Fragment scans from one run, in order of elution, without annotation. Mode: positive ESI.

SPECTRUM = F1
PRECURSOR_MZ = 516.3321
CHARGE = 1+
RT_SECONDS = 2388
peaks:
89.104 [80]
90.062 [44]
102.063 [1000]
119.095 [320]
127.135 [35]
133.000 [34]
157.940 [37]
161.114 [29]
225.865 [39]
283.243 [38]
293.253 [33]
298.258 [38]
320.756 [45]
326.045 [41]
327.318 [261]
327.801 [48]
355.278 [220]
405.246 [55]
414.489 [46]
415.139 [62]
466.292 [41]
516.329 [283]
END

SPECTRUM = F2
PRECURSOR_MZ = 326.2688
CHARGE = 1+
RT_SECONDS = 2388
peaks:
57.026 [292]
59.056 [849]
62.020 [69]
71.065 [268]
85.117 [101]
88.078 [359]
88.991 [147]
95.068 [143]
99.089 [65]
116.922 [87]
121.059 [249]
123.055 [59]
147.028 [112]
164.930 [83]
175.166 [113]
182.935 [227]
241.950 [1000]
251.968 [64]
266.071 [100]
284.005 [75]
308.281 [68]
309.360 [84]
END

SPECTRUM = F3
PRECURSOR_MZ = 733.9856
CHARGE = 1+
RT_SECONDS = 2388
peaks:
183.889 [132]
184.238 [232]
356.883 [279]
384.732 [399]
426.873 [568]
442.192 [407]
468.803 [357]
469.185 [181]
472.165 [199]
483.849 [197]
508.067 [116]
510.584 [182]
510.891 [1000]
514.454 [190]
514.880 [507]
522.724 [121]
527.128 [183]
542.879 [508]
578.892 [654]
588.997 [169]
605.993 [157]
715.675 [256]
END

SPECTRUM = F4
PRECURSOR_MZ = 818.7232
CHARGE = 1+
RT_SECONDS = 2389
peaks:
81.058 [36]
83.042 [39]
86.031 [122]
104.094 [38]
121.163 [52]
146.965 [36]
184.071 [1000]
313.241 [38]
520.575 [37]
521.431 [66]
523.472 [97]
523.788 [42]
524.457 [137]
525.515 [71]
546.407 [95]
547.624 [84]
549.436 [86]
564.474 [33]
578.695 [55]
637.221 [50]
637.605 [54]
761.612 [81]
END

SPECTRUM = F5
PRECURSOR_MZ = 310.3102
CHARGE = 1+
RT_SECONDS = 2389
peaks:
54.999 [169]
57.088 [501]
58.958 [755]
60.024 [123]
66.917 [71]
69.021 [220]
71.029 [128]
81.055 [130]
83.033 [392]
86.960 [117]
95.047 [137]
101.086 [1000]
111.029 [243]
120.991 [103]
123.045 [262]
135.072 [96]
141.975 [83]
148.940 [159]
249.980 [129]
265.130 [88]
275.265 [173]
292.204 [202]
END

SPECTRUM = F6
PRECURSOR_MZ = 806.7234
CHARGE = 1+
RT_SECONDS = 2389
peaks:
86.091 [60]
146.922 [81]
184.071 [1000]
184.921 [43]
603.578 [71]
625.617 [194]
749.564 [120]
END

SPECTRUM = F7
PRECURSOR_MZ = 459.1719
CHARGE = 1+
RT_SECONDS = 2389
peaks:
73.015 [155]
91.075 [262]
94.978 [131]
119.086 [260]
148.978 [393]
149.985 [132]
159.004 [1000]
167.111 [562]
168.034 [203]
221.241 [295]
222.160 [362]
225.055 [728]
226.029 [691]
226.935 [146]
239.018 [392]
240.138 [347]
296.084 [203]
298.976 [555]
299.745 [175]
300.126 [347]
370.111 [160]
383.170 [533]
END

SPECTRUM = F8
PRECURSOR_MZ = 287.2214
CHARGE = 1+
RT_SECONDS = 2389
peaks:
54.921 [262]
57.001 [173]
62.931 [218]
69.054 [750]
81.051 [262]
95.083 [209]
97.042 [167]
98.992 [1000]
105.061 [127]
107.102 [123]
111.115 [636]
125.025 [199]
128.872 [123]
133.152 [154]
147.055 [153]
160.999 [234]
163.124 [126]
177.062 [141]
199.105 [138]
213.118 [224]
229.221 [155]
269.013 [219]
END

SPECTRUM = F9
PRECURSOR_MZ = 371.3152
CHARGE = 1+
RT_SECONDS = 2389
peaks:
70.930 [186]
72.939 [867]
75.006 [151]
91.028 [854]
93.097 [210]
101.003 [178]
102.126 [148]
111.004 [313]
112.041 [138]
129.070 [258]
271.160 [133]
284.963 [542]
285.330 [166]
286.051 [207]
286.981 [1000]
301.103 [254]
303.112 [205]
313.279 [137]
355.212 [482]
356.834 [137]
357.261 [632]
359.812 [327]
END

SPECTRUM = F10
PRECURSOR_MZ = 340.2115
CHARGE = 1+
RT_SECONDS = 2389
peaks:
54.955 [303]
57.002 [1000]
73.013 [217]
83.009 [332]
100.068 [444]
101.024 [171]
123.030 [209]
128.111 [184]
149.013 [164]
151.063 [180]
164.924 [315]
177.171 [177]
182.203 [360]
193.156 [222]
210.132 [792]
213.178 [668]
227.190 [352]
249.228 [462]
267.062 [165]
276.752 [173]
277.222 [164]
284.055 [245]
END

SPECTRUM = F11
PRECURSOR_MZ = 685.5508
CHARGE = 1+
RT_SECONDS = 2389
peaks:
72.965 [65]
74.073 [36]
90.868 [35]
184.208 [45]
184.870 [34]
202.203 [36]
221.258 [40]
225.080 [119]
259.918 [44]
284.862 [74]
340.998 [78]
341.978 [69]
355.155 [46]
356.146 [75]
358.862 [114]
359.198 [103]
359.905 [191]
401.118 [40]
428.944 [59]
430.069 [75]
524.885 [35]
570.608 [1000]
END

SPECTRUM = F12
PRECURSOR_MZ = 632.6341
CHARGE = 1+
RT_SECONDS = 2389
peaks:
109.082 [37]
252.150 [60]
264.327 [1000]
282.278 [141]
354.965 [75]
370.809 [34]
382.772 [183]
383.262 [45]
396.736 [38]
397.670 [71]
424.730 [96]
425.092 [42]
425.802 [31]
439.783 [66]
440.883 [39]
466.909 [193]
481.743 [72]
508.932 [151]
523.973 [89]
550.864 [249]
614.463 [44]
614.805 [70]
END

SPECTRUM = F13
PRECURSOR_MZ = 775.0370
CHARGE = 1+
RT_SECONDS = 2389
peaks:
184.078 [86]
314.376 [451]
315.365 [1000]
355.732 [68]
383.958 [47]
424.710 [65]
425.727 [159]
440.789 [69]
467.418 [49]
467.948 [167]
482.822 [60]
483.224 [46]
509.990 [356]
513.781 [186]
540.992 [52]
541.915 [162]
552.045 [74]
577.875 [178]
591.066 [59]
604.962 [132]
609.823 [57]
715.050 [203]
END

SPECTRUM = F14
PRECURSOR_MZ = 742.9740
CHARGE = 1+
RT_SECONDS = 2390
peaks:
184.089 [941]
411.684 [466]
426.767 [329]
440.815 [132]
453.663 [273]
453.997 [384]
467.869 [121]
468.814 [451]
469.515 [111]
481.752 [143]
482.764 [107]
494.817 [111]
495.502 [120]
495.900 [577]
510.766 [610]
511.313 [119]
524.886 [150]
537.906 [1000]
570.680 [210]
577.997 [183]
619.677 [124]
619.983 [702]
END

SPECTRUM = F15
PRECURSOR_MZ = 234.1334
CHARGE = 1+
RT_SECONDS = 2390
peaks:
44.939 [229]
54.920 [89]
56.984 [143]
71.054 [42]
83.033 [130]
92.955 [52]
97.049 [29]
99.067 [44]
101.005 [78]
105.070 [30]
111.035 [594]
129.103 [181]
147.094 [32]
155.003 [717]
173.031 [1000]
178.025 [53]
188.059 [51]
192.121 [38]
199.111 [131]
205.814 [43]
206.128 [63]
217.122 [898]
END

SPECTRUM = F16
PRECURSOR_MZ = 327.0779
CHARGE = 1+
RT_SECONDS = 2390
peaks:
57.047 [70]
72.971 [75]
90.022 [26]
91.058 [60]
98.987 [127]
109.135 [23]
147.016 [24]
153.968 [20]
221.094 [741]
223.120 [25]
224.927 [363]
226.882 [63]
234.143 [38]
238.282 [68]
239.042 [1000]
247.059 [21]
310.212 [28]
END

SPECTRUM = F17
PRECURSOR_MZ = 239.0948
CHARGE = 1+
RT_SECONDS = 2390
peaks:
54.924 [225]
57.024 [455]
66.988 [322]
68.956 [276]
72.971 [223]
82.986 [271]
88.082 [153]
91.076 [305]
91.949 [238]
94.995 [268]
97.045 [312]
106.033 [152]
109.054 [168]
129.986 [195]
139.943 [173]
141.957 [152]
166.190 [297]
183.928 [336]
195.053 [308]
198.169 [197]
212.091 [180]
222.119 [1000]
END

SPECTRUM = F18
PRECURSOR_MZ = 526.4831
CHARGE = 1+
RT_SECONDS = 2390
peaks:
71.089 [71]
89.040 [122]
100.087 [1000]
102.104 [194]
123.058 [97]
133.025 [219]
184.160 [123]
202.053 [100]
229.111 [71]
257.297 [240]
285.347 [111]
327.141 [170]
341.045 [63]
372.928 [86]
375.842 [115]
376.303 [81]
401.045 [104]
426.299 [78]
442.717 [72]
476.397 [118]
508.461 [70]
509.421 [54]
END

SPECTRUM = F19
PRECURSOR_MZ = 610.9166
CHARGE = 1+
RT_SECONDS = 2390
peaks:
73.013 [157]
222.191 [107]
239.172 [178]
282.005 [92]
285.056 [135]
286.092 [136]
299.023 [116]
299.683 [136]
354.997 [352]
356.026 [1000]
356.696 [165]
384.680 [180]
415.785 [103]
419.901 [151]
426.797 [206]
441.690 [94]
469.113 [91]
473.030 [100]
483.760 [235]
510.950 [315]
514.687 [155]
610.913 [404]
END

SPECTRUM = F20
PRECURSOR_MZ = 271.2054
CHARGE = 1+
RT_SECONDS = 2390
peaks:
54.961 [523]
56.969 [888]
68.988 [344]
71.040 [378]
83.069 [284]
88.068 [628]
94.999 [577]
97.051 [365]
99.116 [308]
123.126 [431]
130.146 [680]
141.153 [325]
142.085 [1000]
147.009 [719]
155.025 [403]
158.932 [391]
168.953 [387]
173.012 [421]
196.972 [318]
211.168 [295]
215.134 [389]
229.091 [617]
END

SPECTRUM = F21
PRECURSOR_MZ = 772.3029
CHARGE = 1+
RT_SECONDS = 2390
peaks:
69.099 [21]
82.994 [25]
149.020 [80]
167.012 [53]
184.091 [1000]
221.132 [180]
225.034 [156]
226.921 [22]
239.101 [212]
268.238 [113]
281.153 [24]
294.964 [99]
299.057 [128]
313.056 [27]
369.175 [82]
422.894 [48]
489.720 [33]
490.068 [42]
506.880 [24]
534.038 [32]
538.906 [31]
712.133 [38]
END

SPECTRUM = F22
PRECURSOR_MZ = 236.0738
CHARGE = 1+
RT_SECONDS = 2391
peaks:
56.031 [139]
57.053 [327]
57.978 [102]
58.983 [53]
73.951 [33]
77.039 [98]
95.122 [409]
102.083 [123]
104.072 [176]
105.028 [98]
107.023 [31]
123.923 [26]
133.148 [92]
135.037 [33]
140.982 [559]
162.037 [34]
171.186 [53]
179.123 [84]
180.055 [283]
193.984 [27]
217.975 [34]
218.974 [1000]
END

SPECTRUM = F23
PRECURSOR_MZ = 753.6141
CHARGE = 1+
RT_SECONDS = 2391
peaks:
86.054 [28]
124.955 [33]
184.103 [1000]
185.039 [330]
186.070 [105]
570.621 [55]
END

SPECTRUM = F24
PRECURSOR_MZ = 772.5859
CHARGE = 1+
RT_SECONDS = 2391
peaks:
86.101 [52]
102.139 [144]
149.026 [34]
166.972 [28]
184.027 [1000]
185.051 [23]
221.059 [65]
225.053 [64]
227.084 [21]
239.061 [106]
268.326 [54]
294.994 [46]
299.105 [77]
489.984 [38]
490.293 [28]
728.363 [30]
END

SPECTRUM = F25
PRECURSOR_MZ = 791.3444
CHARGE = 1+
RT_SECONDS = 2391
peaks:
69.045 [22]
80.978 [30]
121.033 [27]
135.082 [33]
184.127 [1000]
185.112 [24]
305.270 [22]
314.326 [265]
315.327 [347]
493.442 [37]
495.294 [62]
519.364 [64]
521.502 [149]
547.456 [26]
549.437 [27]
575.455 [47]
651.754 [58]
670.057 [22]
733.446 [78]
775.420 [107]
775.731 [38]
776.344 [26]
END

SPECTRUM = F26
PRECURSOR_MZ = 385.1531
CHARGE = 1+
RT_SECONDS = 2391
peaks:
73.050 [220]
75.040 [85]
91.055 [192]
98.954 [101]
149.018 [235]
167.112 [171]
168.999 [89]
221.041 [206]
222.029 [67]
223.046 [340]
225.113 [457]
226.032 [221]
227.039 [1000]
229.003 [96]
239.119 [144]
240.190 [121]
241.028 [333]
297.256 [100]
298.176 [121]
299.028 [168]
301.132 [228]
358.955 [176]
END

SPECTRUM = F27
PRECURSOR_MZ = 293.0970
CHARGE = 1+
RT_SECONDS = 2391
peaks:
56.949 [109]
58.935 [95]
68.992 [37]
70.975 [44]
81.099 [81]
101.076 [624]
111.064 [49]
123.057 [1000]
135.096 [45]
137.082 [38]
147.047 [30]
148.987 [257]
151.061 [43]
163.106 [32]
173.054 [32]
176.959 [36]
192.961 [51]
197.045 [163]
233.147 [63]
237.156 [33]
257.138 [46]
265.203 [39]
END

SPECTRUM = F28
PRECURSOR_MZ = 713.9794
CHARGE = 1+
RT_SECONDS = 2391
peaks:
354.946 [450]
382.781 [829]
397.701 [274]
398.682 [288]
424.816 [1000]
429.007 [99]
439.298 [111]
439.880 [247]
466.801 [710]
477.910 [99]
481.856 [486]
508.833 [840]
509.169 [533]
512.717 [484]
524.852 [173]
534.939 [151]
540.919 [572]
561.870 [111]
562.775 [159]
576.990 [619]
590.054 [184]
604.168 [349]
END

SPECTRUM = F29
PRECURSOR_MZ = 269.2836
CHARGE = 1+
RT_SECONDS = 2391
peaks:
54.928 [315]
57.014 [84]
68.987 [46]
71.019 [27]
81.048 [49]
83.036 [50]
85.095 [23]
95.030 [31]
97.066 [20]
99.136 [1000]
109.136 [22]
111.082 [28]
123.111 [25]
152.993 [22]
185.058 [23]
195.127 [24]
241.166 [21]
END

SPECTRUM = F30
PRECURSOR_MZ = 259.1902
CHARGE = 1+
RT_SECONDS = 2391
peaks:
56.976 [739]
68.931 [326]
70.982 [368]
81.029 [348]
83.092 [311]
92.938 [275]
95.023 [359]
100.999 [588]
108.966 [265]
111.007 [546]
118.986 [308]
122.971 [1000]
128.950 [348]
133.116 [664]
134.989 [257]
147.118 [760]
149.086 [359]
156.978 [261]
161.022 [276]
203.199 [264]
217.222 [891]
241.048 [491]
END

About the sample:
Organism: Homo sapiens
Mass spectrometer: Orbitrap Eclipse
Method: MS/MS in quadrupole linear ion trap
Material: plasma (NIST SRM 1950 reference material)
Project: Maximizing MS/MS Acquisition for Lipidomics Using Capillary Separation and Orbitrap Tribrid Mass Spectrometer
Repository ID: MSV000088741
